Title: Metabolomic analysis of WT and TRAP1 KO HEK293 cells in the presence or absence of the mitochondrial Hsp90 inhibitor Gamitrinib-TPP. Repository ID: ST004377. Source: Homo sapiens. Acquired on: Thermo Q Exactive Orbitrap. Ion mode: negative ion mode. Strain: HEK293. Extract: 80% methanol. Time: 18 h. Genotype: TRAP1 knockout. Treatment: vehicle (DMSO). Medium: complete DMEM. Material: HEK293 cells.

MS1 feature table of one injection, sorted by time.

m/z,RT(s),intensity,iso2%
486.067,427,3.0e4,-
164.128,428,3.7e4,-
129.019,429,1.2e5,-
189.971,429,4.3e4,-
153.994,429,3.1e4,-
296.019,429,2.9e4,-
130.081,431,1.2e5,-
189.034,431,9.2e4,-
155.010,431,2.8e4,-
118.030,431,2.5e4,-
214.016,432,1.7e5,-
141.012,432,6.6e4,-
216.990,432,4.5e4,-
142.026,432,4.1e4,-
399.151,432,2.8e4,-
317.148,433,1.4e5,-
187.061,433,2.8e4,-
285.089,434,5.1e4,-
130.099,434,3.6e4,-
130.078,434,3.4e4,-
130.071,434,3.2e4,-
283.164,436,2.5e5,-
226.075,436,2.3e5,-
130.091,436,2.2e5,-
198.075,436,8.1e4,-
133.051,436,5.9e4,-
310.067,436,4.1e4,-
142.025,436,3.5e4,-
228.064,437,1.1e5,-
128.005,437,3.2e4,-
280.078,437,2.7e4,-
160.007,437,2.7e4,-
170.080,438,1.7e5,-
252.083,438,7.9e4,-
288.077,438,7.4e4,-
272.099,438,4.6e4,-
158.119,438,4.2e4,-
365.167,438,3.7e4,-
453.183,438,2.9e4,-
392.070,438,2.9e4,-
